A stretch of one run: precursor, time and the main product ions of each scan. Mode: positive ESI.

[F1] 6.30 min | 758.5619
[184.072,100]
[567.390,19]
[186.084,19]
[279.238,17]
[265.178,17]
[602.557,17]
[619.551,16]
[137.060,15]
[349.951,15]
[185.075,15]
[124.996,15]
[376.080,15]
[470.810,15]
[185.232,14]
[223.134,14]
[566.741,14]
[683.243,14]
[482.815,13]
[617.242,13]
[498.756,13]
[502.925,13]
[151.115,12]

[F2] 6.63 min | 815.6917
[184.073,100]
[86.098,16]
[133.088,16]
[308.288,16]
[420.988,16]
[54.024,15]
[328.878,15]
[264.262,14]
[104.104,14]
[136.098,14]
[715.073,13]
[580.510,13]
[676.625,13]
[302.843,13]
[483.069,13]
[686.177,13]
[700.956,13]
[443.150,12]
[575.191,12]
[675.617,12]
[437.261,12]
[334.195,11]

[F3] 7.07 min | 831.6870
[184.072,100]
[186.078,20]
[185.081,16]
[689.643,14]
[124.999,14]
[50.018,13]
[57.933,12]
[831.688,12]
[293.210,12]
[551.486,10]
[575.512,10]
[576.504,10]
[184.112,10]
[202.036,10]
[211.204,10]
[667.962,10]
[247.243,9]
[456.986,9]
[653.639,9]
[732.922,9]
[322.277,9]
[160.911,9]

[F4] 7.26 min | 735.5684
[184.071,100]
[427.230,12]
[251.162,11]
[131.053,11]
[299.968,10]
[415.832,10]
[237.103,9]
[294.212,9]
[231.096,9]
[455.198,9]
[620.590,8]
[438.846,8]
[499.343,8]
[198.222,8]
[399.100,8]
[232.107,8]
[249.122,8]
[365.149,8]
[209.126,7]
[278.216,7]
[319.220,7]
[391.241,7]

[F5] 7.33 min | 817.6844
[184.073,100]
[675.629,11]
[815.502,10]
[142.944,10]
[577.521,9]
[337.120,8]
[164.935,7]
[69.943,7]
[556.825,7]
[283.018,6]
[86.093,6]
[815.667,6]
[251.128,6]
[265.274,6]
[605.565,6]
[160.916,6]
[415.047,6]
[537.510,6]
[817.683,6]
[124.997,6]
[513.065,6]
[185.074,5]

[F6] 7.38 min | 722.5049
[184.072,100]
[291.238,42]
[177.108,25]
[247.203,23]
[335.262,19]
[578.514,18]
[292.231,15]
[405.228,15]
[133.087,14]
[311.059,14]
[410.064,14]
[577.530,14]
[175.121,14]
[175.096,14]
[273.217,14]
[413.315,13]
[251.134,13]
[336.119,13]
[612.201,13]
[167.035,13]
[271.081,13]
[291.270,13]

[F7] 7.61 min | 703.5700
[184.074,100]
[142.947,15]
[322.036,15]
[379.244,15]
[349.238,14]
[104.104,14]
[169.198,13]
[407.289,13]
[149.025,13]
[375.290,13]
[339.284,13]
[355.166,13]
[185.078,13]
[520.357,12]
[592.540,12]
[176.999,12]
[682.298,12]
[202.086,12]
[466.528,12]
[347.238,11]
[364.265,11]
[544.199,11]

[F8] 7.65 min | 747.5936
[184.074,100]
[605.548,37]
[603.538,32]
[606.550,20]
[604.551,17]
[577.517,13]
[607.566,11]
[185.074,11]
[575.480,10]
[229.215,10]
[204.089,10]
[481.581,9]
[363.247,9]
[578.538,9]
[747.590,9]
[235.212,9]
[86.096,8]
[488.999,8]
[89.054,8]
[353.740,8]
[407.070,8]
[315.188,8]

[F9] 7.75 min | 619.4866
[321.240,100]
[322.242,38]
[319.220,22]
[264.271,9]
[323.222,8]
[317.203,7]
[317.249,7]
[305.248,6]
[195.125,5]
[320.262,5]
[265.222,5]
[311.254,5]
[271.172,5]
[300.271,5]
[322.099,5]
[167.874,5]
[351.124,5]
[353.209,5]
[263.247,5]
[320.198,5]
[345.237,5]
[96.087,5]

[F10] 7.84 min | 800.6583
[184.072,100]
[264.269,29]
[252.266,23]
[371.185,10]
[620.600,10]
[211.204,9]
[140.074,9]
[327.240,9]
[357.346,9]
[226.218,9]
[782.652,9]
[226.257,8]
[324.015,8]
[297.234,8]
[657.588,8]
[351.262,8]
[603.587,8]
[293.207,8]
[509.576,8]
[265.273,8]
[273.153,8]
[315.245,8]

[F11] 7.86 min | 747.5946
[184.073,100]
[605.548,28]
[606.551,26]
[185.074,16]
[604.536,9]
[139.151,6]
[607.557,6]
[161.130,6]
[125.134,5]
[97.095,5]
[96.089,5]
[301.192,5]
[167.084,5]
[142.942,5]
[371.262,5]
[603.543,4]
[419.278,4]
[189.018,4]
[341.306,4]
[164.932,4]
[165.170,4]
[282.273,4]

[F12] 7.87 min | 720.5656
[184.073,100]
[577.519,33]
[578.523,14]
[579.524,9]
[185.072,8]
[549.487,6]
[350.266,6]
[391.280,5]
[576.510,5]
[417.358,5]
[107.084,5]
[407.247,4]
[95.086,4]
[164.155,4]
[125.019,4]
[461.228,4]
[139.057,4]
[574.550,4]
[102.903,4]
[379.953,4]
[265.251,4]
[325.122,4]

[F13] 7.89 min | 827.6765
[184.073,100]
[264.268,25]
[551.495,15]
[689.643,15]
[628.603,13]
[646.606,11]
[647.615,11]
[825.564,10]
[204.089,10]
[811.681,9]
[687.633,8]
[810.670,7]
[265.283,7]
[278.213,7]
[552.514,7]
[808.666,7]
[247.245,7]
[366.135,7]
[827.670,7]
[307.276,7]
[162.957,6]
[566.093,6]

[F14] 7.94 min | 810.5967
[184.071,100]
[808.598,21]
[751.524,18]
[86.094,14]
[146.981,14]
[300.902,13]
[810.598,13]
[82.943,12]
[104.102,12]
[204.117,12]
[530.522,12]
[421.289,12]
[168.064,11]
[445.215,11]
[80.946,11]
[276.875,11]
[803.670,11]
[194.027,11]
[239.232,11]
[243.103,11]
[350.263,11]
[467.524,10]

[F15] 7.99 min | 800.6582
[184.073,100]
[264.268,53]
[602.582,27]
[621.605,25]
[292.225,22]
[603.592,17]
[604.602,17]
[356.353,17]
[93.073,15]
[252.265,15]
[419.223,14]
[186.080,14]
[246.081,14]
[185.074,14]
[609.296,13]
[559.330,13]
[784.657,13]
[325.096,12]
[164.004,12]
[184.127,12]
[265.266,12]
[353.137,12]

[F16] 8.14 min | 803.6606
[184.071,100]
[264.267,29]
[185.077,20]
[782.637,15]
[620.594,14]
[252.267,9]
[803.672,9]
[602.585,8]
[282.277,8]
[803.655,8]
[183.947,8]
[265.273,7]
[662.606,7]
[419.325,7]
[604.608,7]
[344.314,6]
[603.586,6]
[405.255,5]
[306.294,5]
[451.300,5]
[670.062,5]
[124.998,5]

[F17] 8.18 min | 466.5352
[466.536,100]
[142.989,18]
[375.247,17]
[98.073,17]
[131.082,17]
[331.214,17]
[419.243,17]
[195.100,16]
[121.102,16]
[109.099,15]
[134.099,15]
[274.867,15]
[222.864,15]
[226.119,15]
[287.159,15]
[307.217,15]
[123.114,15]
[278.136,15]
[279.184,15]
[195.030,14]
[316.233,14]
[379.297,14]

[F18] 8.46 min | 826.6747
[184.073,100]
[264.266,25]
[628.597,17]
[647.609,16]
[822.645,15]
[646.611,13]
[823.650,12]
[551.496,11]
[629.614,11]
[265.265,10]
[631.619,10]
[689.640,9]
[207.102,8]
[367.155,8]
[616.589,8]
[809.648,8]
[121.098,7]
[138.060,7]
[303.147,7]
[824.646,7]
[240.855,7]
[647.654,7]

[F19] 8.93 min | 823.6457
[184.074,100]
[264.267,66]
[628.605,38]
[808.657,36]
[823.645,35]
[646.617,30]
[185.074,19]
[108.045,17]
[265.274,17]
[285.283,16]
[264.303,16]
[204.082,16]
[513.357,15]
[319.255,14]
[766.592,14]
[455.501,14]
[482.526,14]
[543.448,14]
[506.239,13]
[191.095,13]
[579.519,13]
[631.618,13]

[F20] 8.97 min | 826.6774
[184.073,100]
[264.267,41]
[646.607,21]
[628.607,18]
[824.650,16]
[252.272,12]
[822.644,10]
[823.655,9]
[688.623,9]
[282.283,8]
[320.257,8]
[647.619,8]
[253.268,8]
[321.243,8]
[808.671,7]
[630.606,7]
[809.665,7]
[629.605,7]
[617.623,6]
[631.611,6]
[599.538,6]
[185.074,6]

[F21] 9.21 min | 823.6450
[184.074,100]
[628.611,73]
[823.650,58]
[264.266,48]
[646.609,30]
[808.653,26]
[364.355,25]
[186.079,24]
[264.316,21]
[809.672,20]
[124.999,18]
[177.110,18]
[683.682,18]
[782.635,18]
[237.150,17]
[509.537,16]
[218.019,16]
[415.322,16]
[86.096,16]
[530.530,16]
[630.608,16]
[137.130,16]

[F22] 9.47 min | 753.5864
[184.071,100]
[753.588,43]
[694.513,38]
[570.530,33]
[125.001,33]
[695.515,27]
[571.533,24]
[482.536,21]
[442.250,15]
[304.794,15]
[446.294,15]
[495.574,15]
[247.208,15]
[169.066,14]
[185.078,14]
[484.525,14]
[221.226,13]
[275.276,13]
[431.036,13]
[551.506,13]
[606.582,13]
[209.118,13]

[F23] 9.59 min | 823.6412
[184.074,100]
[823.641,35]
[185.073,24]
[522.592,15]
[808.668,15]
[494.564,14]
[628.610,12]
[211.210,12]
[508.571,12]
[398.378,11]
[670.526,11]
[265.276,11]
[578.514,11]
[495.584,11]
[723.586,11]
[464.983,10]
[123.119,10]
[247.240,10]
[231.133,9]
[264.267,9]
[264.309,9]
[616.589,9]

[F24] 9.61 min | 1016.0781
[508.541,100]
[509.544,41]
[510.558,15]
[442.257,12]
[349.883,11]
[782.551,11]
[649.485,11]
[508.601,11]
[453.248,10]
[603.885,10]
[511.595,10]
[523.611,10]
[723.477,10]
[184.076,9]
[511.558,9]
[419.328,9]
[787.565,9]
[659.646,9]
[785.566,9]
[791.614,8]
[759.651,8]
[263.230,8]

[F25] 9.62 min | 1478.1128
[760.579,100]
[761.585,81]
[759.626,22]
[735.564,18]
[762.586,17]
[734.564,16]
[731.594,15]
[782.563,14]
[366.127,13]
[314.270,12]
[726.180,11]
[732.608,10]
[753.663,10]
[856.732,10]
[761.676,10]
[780.840,10]
[184.069,9]
[744.545,9]
[513.182,9]
[759.015,8]
[892.728,8]
[783.584,8]

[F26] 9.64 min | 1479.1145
[760.583,100]
[761.595,55]
[762.585,15]
[731.601,14]
[763.589,12]
[184.072,12]
[732.637,11]
[735.555,11]
[853.515,10]
[832.173,9]
[732.606,9]
[718.558,8]
[461.351,8]
[812.598,8]
[341.307,8]
[734.578,8]
[915.725,8]
[737.566,7]
[512.197,7]
[514.203,7]
[637.154,7]
[760.770,7]

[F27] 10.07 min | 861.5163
[184.072,100]
[284.000,36]
[495.569,32]
[268.001,21]
[760.590,21]
[494.574,19]
[509.583,17]
[523.605,16]
[603.534,14]
[522.598,14]
[578.523,13]
[83.081,12]
[466.526,11]
[527.182,11]
[578.269,11]
[859.844,11]
[562.268,11]
[675.526,11]
[301.217,10]
[323.013,10]
[172.174,10]
[265.987,10]

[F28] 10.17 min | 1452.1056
[734.568,100]
[735.572,45]
[760.583,33]
[732.601,23]
[736.566,23]
[184.070,21]
[782.568,18]
[761.587,17]
[723.539,14]
[185.071,14]
[307.705,14]
[717.882,14]
[732.663,13]
[740.329,12]
[1000.361,12]
[716.270,11]
[513.199,11]
[606.710,11]
[763.589,11]
[786.617,11]
[757.540,11]
[783.584,10]

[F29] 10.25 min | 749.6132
[184.073,100]
[606.550,35]
[605.548,31]
[604.538,15]
[575.500,9]
[746.601,8]
[607.553,7]
[339.288,7]
[186.075,6]
[746.848,6]
[185.071,5]
[308.297,5]
[267.268,5]
[466.495,5]
[266.251,4]
[510.560,4]
[281.231,4]
[265.251,4]
[342.309,4]
[213.225,4]
[521.413,4]
[747.855,4]

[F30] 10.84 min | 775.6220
[184.073,100]
[494.563,22]
[495.573,14]
[522.600,13]
[772.855,12]
[394.351,11]
[633.580,10]
[124.994,9]
[773.662,9]
[147.120,8]
[772.605,8]
[715.480,8]
[482.539,8]
[699.484,8]
[272.182,7]
[632.551,7]
[86.098,7]
[264.265,7]
[207.114,7]
[304.201,7]
[104.105,6]
[433.326,6]

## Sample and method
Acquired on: maXis
Run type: blank
Project: WinCF pH Experiments
Accession: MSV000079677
